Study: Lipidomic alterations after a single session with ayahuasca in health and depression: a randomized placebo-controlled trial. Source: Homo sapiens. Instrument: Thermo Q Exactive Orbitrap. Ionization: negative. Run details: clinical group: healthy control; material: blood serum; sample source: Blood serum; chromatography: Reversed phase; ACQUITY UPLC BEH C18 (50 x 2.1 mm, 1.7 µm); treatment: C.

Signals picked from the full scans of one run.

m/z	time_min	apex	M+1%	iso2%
237.950	6.35	9.0e4	-	-
167.071	6.35	7.0e4	-	-
334.897	6.36	2.0e5	-	-
216.918	6.36	1.4e5	-	-
140.972	6.36	1.3e5	-	-
291.008	6.36	7.3e4	-	-
173.045	6.36	6.8e4	-	-
361.187	6.36	6.7e4	-	-
172.106	6.36	6.0e4	-	-
333.156	6.36	5.8e4	-	-
141.012	6.37	2.5e5	-	-
285.207	6.37	8.1e4	-	-
246.994	6.37	7.9e4	-	-
171.066	6.37	7.4e4	-	-
117.019	6.37	6.1e4	-	-
418.913	6.37	6.1e4	-	-
127.997	6.38	7.2e4	-	-
113.024	6.38	6.9e4	-	-
231.087	6.38	6.6e4	-	-
131.061	6.39	8.3e4	-	-
211.931	6.39	6.6e4	-	-
539.347	6.39	6.5e4	-	-
543.230	6.39	6.2e4	-	-
125.900	6.42	1.1e5	-	-
229.045	6.42	9.4e4	-	-
146.960	6.43	1.2e5	-	-
189.007	6.43	6.4e4	-	-
221.800	6.43	6.4e4	-	-
435.861	6.43	5.9e4	-	-
361.012	6.44	9.4e4	-	-
371.171	6.44	7.0e4	-	-
141.062	6.46	1.1e5	-	-
457.998	6.46	8.2e4	-	-
844.607	6.46	7.2e4	-	-
142.910	6.46	7.0e4	-	-
289.909	6.47	1.2e5	-	-
206.980	6.47	6.0e4	-	-
146.972	6.48	1.4e5	-	-
300.263	6.48	9.0e4	-	-
286.951	6.48	6.1e4	-	-
123.056	6.48	5.9e4	-	-
365.889	6.49	1.0e5	-	-
479.323	6.49	6.3e4	-	-
375.203	6.49	6.0e4	-	-
188.035	6.50	1.5e5	-	-
568.948	6.50	7.4e4	-	-
301.130	6.50	6.3e4	-	-
147.970	6.50	5.9e4	-	-
412.874	6.52	7.3e4	-	-
188.972	6.53	7.2e4	-	-
451.876	6.53	6.9e4	-	-
183.005	6.55	8.2e4	-	-
251.148	6.55	7.2e4	-	-
216.989	6.57	1.4e5	-	-
415.234	6.57	6.5e4	-	-
223.798	6.57	6.3e4	-	-
189.980	6.57	6.2e4	-	-
372.865	6.58	8.4e4	-	-
231.943	6.58	6.1e4	-	-
348.876	6.59	1.6e5	-	-
290.906	6.59	8.2e4	-	-
231.087	6.59	6.5e4	-	-
245.103	6.59	6.4e4	-	-
508.813	6.59	5.9e4	-	-
127.997	6.60	7.9e4	-	-
165.056	6.60	7.2e4	-	-
216.986	6.60	7.2e4	-	-
157.994	6.60	6.9e4	-	-
625.237	6.60	6.3e4	-	-
128.005	6.60	5.8e4	-	-
216.915	6.62	9.8e4	-	-
343.176	6.62	8.3e4	-	-
257.103	6.62	7.9e4	-	-
406.936	6.62	7.5e4	-	-
301.166	6.62	7.2e4	-	-
171.066	6.62	6.6e4	-	-
127.076	6.62	6.5e4	-	-
147.014	6.62	6.5e4	-	-
513.303	6.62	6.4e4	-	-
465.351	6.62	5.9e4	-	-
614.984	6.63	1.0e5	-	-
492.247	6.63	9.6e4	-	-
163.076	6.63	7.2e4	-	-
403.197	6.63	7.1e4	-	-
341.196	6.63	6.5e4	-	-
225.150	6.63	6.4e4	-	-
508.357	6.63	6.0e4	-	-
291.007	6.63	5.9e4	-	-
141.011	6.64	2.7e5	-	-
217.017	6.64	1.2e5	-	-
140.913	6.64	1.2e5	-	-
344.999	6.64	1.0e5	-	-
459.260	6.64	7.6e4	-	-
173.045	6.64	7.0e4	-	-
257.176	6.64	6.8e4	-	-
223.028	6.64	6.1e4	-	-
146.974	6.64	5.8e4	-	-
217.089	6.65	1.3e5	-	-
141.062	6.65	1.3e5	-	-
256.958	6.65	7.7e4	-	-
311.295	6.65	6.7e4	-	-
347.878	6.65	6.6e4	-	-
230.028	6.65	6.5e4	-	-
139.007	6.65	5.9e4	-	-
301.078	6.67	9.0e4	-	-
522.238	6.67	6.7e4	-	-
140.972	6.68	1.3e5	-	-
597.218	6.68	1.1e5	-	-
136.863	6.68	9.1e4	-	-
175.098	6.68	8.8e4	-	-
415.233	6.68	8.2e4	-	-
223.798	6.68	8.1e4	-	-
123.056	6.68	6.6e4	-	-
192.139	6.68	5.9e4	-	-
188.898	6.69	1.9e5	-	-
161.046	6.69	8.1e4	-	-
127.997	6.69	6.7e4	-	-
301.129	6.69	6.4e4	-	-
189.007	6.69	6.2e4	-	-
213.015	6.70	7.4e4	-	-
197.963	6.71	1.6e5	-	-
385.971	6.71	1.1e5	-	-
146.960	6.71	1.0e5	-	-
490.873	6.71	8.3e4	-	-
303.145	6.71	7.4e4	-	-
355.978	6.73	3.6e5	-	-
336.952	6.74	9.9e4	-	-
257.240	6.74	8.2e4	-	-
333.156	6.74	7.1e4	-	-
319.034	6.74	6.5e4	-	-
157.994	6.74	5.8e4	-	-
512.838	6.75	7.9e4	-	-
280.237	6.75	7.2e4	-	-
287.045	6.76	7.3e4	-	-
389.182	6.76	6.6e4	-	-
278.001	6.78	3.4e5	-	-
373.898	6.78	1.8e5	-	-
216.915	6.78	8.7e4	-	-
227.092	6.78	7.9e4	-	-
347.171	6.78	5.9e4	-	-
391.316	6.78	5.8e4	-	-
433.208	6.78	5.8e4	-	-
178.124	6.79	6.0e4	-	-
442.867	6.80	9.7e4	-	-
255.124	6.80	7.3e4	-	-
146.918	6.80	6.6e4	-	-
451.876	6.80	6.6e4	-	-
223.028	6.80	6.2e4	-	-
327.254	6.81	7.3e4	-	-
479.323	6.81	6.5e4	-	-
375.203	6.81	6.5e4	-	-
141.012	6.83	2.4e5	-	-
539.345	6.83	7.5e4	-	-
375.166	6.83	6.9e4	-	-
126.987	6.83	6.6e4	-	-
241.181	6.84	1.1e5	-	-
242.176	6.85	2.7e5	-	-
364.928	6.85	8.7e4	-	-
229.108	6.85	8.6e4	-	-
371.171	6.85	6.7e4	-	-
211.931	6.85	6.4e4	-	-
543.229	6.85	5.8e4	-	-
431.229	6.86	1.0e5	-	-
591.280	6.86	9.5e4	-	-
423.384	6.86	9.4e4	-	-
219.999	6.86	8.6e4	-	-
508.357	6.86	8.0e4	-	-
415.198	6.86	7.9e4	-	-
229.144	6.86	7.8e4	-	-
255.961	6.86	6.7e4	-	-
465.574	6.86	6.2e4	-	-
254.907	6.86	5.8e4	-	-
389.077	6.87	6.5e4	-	-
253.145	6.87	6.3e4	-	-
418.913	6.87	5.9e4	-	-
356.977	6.89	7.8e4	-	-
469.312	6.89	6.7e4	-	-
139.007	6.89	6.0e4	-	-
117.019	6.89	5.8e4	-	-
301.130	6.90	6.0e4	-	-
216.919	6.92	1.3e5	-	-
257.240	6.92	8.4e4	-	-
457.998	6.92	7.8e4	-	-
149.009	6.92	7.0e4	-	-
141.063	6.94	8.9e4	-	-
352.949	6.94	7.1e4	-	-
136.017	6.94	6.0e4	-	-
534.820	6.94	6.0e4	-	-
178.124	6.95	6.5e4	-	-
176.981	6.96	9.4e4	-	-
225.113	6.96	8.9e4	-	-
213.113	6.96	7.2e4	-	-
183.033	6.96	6.1e4	-	-
375.294	6.97	7.9e4	-	-
171.066	6.97	7.7e4	-	-
387.203	6.97	7.5e4	-	-
165.041	6.97	6.8e4	-	-
389.182	6.97	5.8e4	-	-
433.955	6.98	9.6e4	-	-
490.873	6.98	7.1e4	-	-
396.146	6.98	5.8e4	-	-
193.087	7.00	5.9e4	-	-
153.092	7.00	5.9e4	-	-
294.179	7.01	6.9e4	-	-
189.980	7.01	6.3e4	-	-
508.813	7.01	6.2e4	-	-
147.013	7.01	6.0e4	-	-
403.197	7.01	5.9e4	-	-
597.217	7.02	8.1e4	-	-
216.915	7.02	7.8e4	-	-
320.997	7.02	5.9e4	-	-
141.011	7.05	2.7e5	-	-
146.960	7.05	1.2e5	-	-
301.166	7.05	7.9e4	-	-
211.931	7.05	6.8e4	-	-
293.945	7.06	7.4e4	-	-
157.994	7.06	7.1e4	-	-
345.192	7.06	6.1e4	-	-
285.207	7.06	6.0e4	-	-
217.108	7.07	1.0e5	-	-
282.252	7.07	7.1e4	-	-
286.951	7.07	6.8e4	-	-
301.078	7.07	6.5e4	-	-
229.108	7.07	5.8e4	-	-
113.024	7.08	6.5e4	-	-
140.972	7.10	1.2e5	-	-
300.081	7.10	9.6e4	-	-
614.984	7.10	8.9e4	-	-
251.148	7.10	8.1e4	-	-
391.316	7.10	6.9e4	-	-
146.918	7.10	6.3e4	-	-
163.076	7.10	6.2e4	-	-
431.229	7.10	5.9e4	-	-
403.307	7.11	1.9e5	-	-
442.980	7.11	1.3e5	-	-
393.905	7.11	1.1e5	-	-
513.304	7.11	9.5e4	-	-
543.230	7.11	9.2e4	-	-
131.061	7.11	7.6e4	-	-
182.989	7.11	6.8e4	-	-
591.280	7.11	6.7e4	-	-
418.913	7.11	6.6e4	-	-
381.032	7.11	6.2e4	-	-
424.856	7.12	9.5e4	-	-
223.798	7.12	8.7e4	-	-
344.999	7.12	7.4e4	-	-
184.098	7.12	7.0e4	-	-
257.176	7.12	6.5e4	-	-
141.061	7.13	1.3e5	-	-
361.012	7.13	7.8e4	-	-
127.997	7.13	6.1e4	-	-
140.986	7.15	9.5e4	-	-
303.145	7.15	6.0e4	-	-
217.087	7.16	1.1e5	-	-
403.234	7.16	6.2e4	-	-
172.106	7.17	6.7e4	-	-
211.931	7.17	6.1e4	-	-
487.290	7.17	5.9e4	-	-
216.916	7.18	1.1e5	-	-
217.017	7.18	1.0e5	-	-
253.144	7.18	7.5e4	-	-
213.113	7.18	7.1e4	-	-
240.945	7.18	6.4e4	-	-
169.017	7.20	7.9e4	-	-
407.282	7.20	6.9e4	-	-
245.103	7.21	7.4e4	-	-
117.056	7.21	7.3e4	-	-
415.234	7.21	7.1e4	-	-
255.961	7.21	7.0e4	-	-
231.943	7.21	6.9e4	-	-
343.176	7.21	6.0e4	-	-
197.118	7.21	5.8e4	-	-
568.226	7.22	6.6e4	-	-
197.020	7.22	6.6e4	-	-
141.026	7.22	6.1e4	-	-
226.145	7.22	5.8e4	-	-
190.895	7.23	1.4e5	-	-
300.263	7.23	7.1e4	-	-
249.150	7.23	6.2e4	-	-
435.861	7.26	6.5e4	-	-
125.900	7.27	1.1e5	-	-
139.023	7.27	8.3e4	-	-
347.878	7.27	7.6e4	-	-
572.805	7.27	7.1e4	-	-
391.306	7.27	6.7e4	-	-
165.056	7.27	6.0e4	-	-
465.352	7.27	5.8e4	-	-
257.176	7.28	8.3e4	-	-
522.238	7.28	8.0e4	-	-
375.166	7.28	7.9e4	-	-
280.236	7.28	7.7e4	-	-
161.046	7.28	6.8e4	-	-
183.033	7.28	6.6e4	-	-
290.906	7.28	6.1e4	-	-
413.219	7.29	6.6e4	-	-
155.108	7.31	9.2e4	-	-
225.113	7.31	8.5e4	-	-
230.028	7.31	6.0e4	-	-
234.976	7.32	8.3e4	-	-
305.161	7.32	6.3e4	-	-
543.229	7.34	6.6e4	-	-
415.234	7.34	6.5e4	-	-
146.960	7.36	1.1e5	-	-
219.999	7.36	6.7e4	-	-
336.894	7.37	1.2e5	-	-
431.229	7.38	8.6e4	-	-
217.017	7.39	1.1e5	-	-
396.983	7.39	8.7e4	-	-
274.962	7.39	7.6e4	-	-
157.994	7.39	6.9e4	-	-
451.875	7.39	6.6e4	-	-
332.884	7.40	7.2e4	-	-
165.041	7.42	8.0e4	-	-
286.951	7.42	6.0e4	-	-
327.181	7.43	9.8e4	-	-
316.925	7.43	7.2e4	-	-
345.155	7.43	6.8e4	-	-
407.283	7.44	1.2e5	-	-
259.119	7.44	7.7e4	-	-
375.203	7.44	7.7e4	-	-
465.573	7.44	5.8e4	-	-
513.303	7.45	3.5e5	-	-
115.921	7.45	3.0e5	-	-
445.257	7.45	2.2e5	-	-
515.299	7.45	1.8e5	-	-
531.284	7.45	1.7e5	-	-
778.587	7.45	1.6e5	-	-
669.296	7.45	1.3e5	-	-
465.280	7.45	1.2e5	-	-
431.029	7.45	1.2e5	-	-
659.549	7.45	1.1e5	-	-
542.300	7.45	1.0e5	-	-
470.260	7.45	9.9e4	-	-
389.182	7.45	8.6e4	-	-
141.092	7.45	8.5e4	-	-
512.838	7.45	8.4e4	-	-
269.176	7.45	8.0e4	-	-
126.987	7.45	8.0e4	-	-
391.316	7.45	7.4e4	-	-
116.329	7.45	6.8e4	-	-
510.329	7.47	2.0e5	35	-
400.307	7.47	1.8e5	-	-
136.863	7.47	1.5e5	-	-
555.302	7.47	1.4e5	-	-
104.332	7.47	1.3e5	-	-
301.166	7.47	1.1e5	-	-
639.264	7.47	1.1e5	-	-
341.196	7.47	9.2e4	-	-
183.005	7.47	9.2e4	-	-
246.994	7.47	9.1e4	-	-
539.346	7.47	8.0e4	-	-
141.007	7.47	7.8e4	-	-
371.171	7.47	7.7e4	-	-
375.294	7.47	7.4e4	-	-
141.011	7.48	2.7e5	-	-
496.313	7.48	2.4e5	-	-
453.288	7.48	1.9e5	-	-
282.971	7.48	1.7e5	-	-
417.555	7.48	1.6e5	-	-
126.905	7.48	1.6e5	-	-
125.900	7.48	1.2e5	-	-
139.007	7.48	1.1e5	-	-
285.207	7.48	9.5e4	-	-
183.033	7.48	8.9e4	-	-
127.997	7.48	8.8e4	-	-
149.009	7.48	8.5e4	-	-
331.176	7.48	8.4e4	-	-
405.274	7.48	8.0e4	-	-
271.119	7.49	1.4e5	-	-
178.963	7.49	1.1e5	-	-
209.004	7.49	1.1e5	-	-
173.045	7.49	1.1e5	-	-
329.161	7.49	9.0e4	-	-
217.090	7.49	9.0e4	-	-
231.087	7.49	8.2e4	-	-
269.013	7.49	6.3e4	-	-
434.932	7.50	1.2e5	-	-
142.012	7.50	9.7e4	-	-
387.203	7.50	8.9e4	-	-
303.145	7.50	7.5e4	-	-
394.981	7.50	7.2e4	-	-
194.928	7.50	6.4e4	-	-
229.108	7.52	7.5e4	-	-
215.165	7.52	7.4e4	-	-
145.087	7.53	9.2e4	-	-
475.255	7.53	8.3e4	-	-
125.043	7.54	9.7e4	-	-
146.959	7.54	7.1e4	-	-
280.236	7.54	6.5e4	-	-
129.019	7.55	1.1e5	-	-
497.315	7.55	7.3e4	-	-
121.944	7.56	3.6e5	-	-
141.092	7.56	6.8e4	-	-
188.898	7.58	1.3e5	-	-
237.950	7.58	7.0e4	-	-
163.076	7.58	6.7e4	-	-
372.866	7.59	8.2e4	-	-
465.041	7.59	6.3e4	-	-
261.134	7.59	6.0e4	-	-
142.910	7.60	7.3e4	-	-
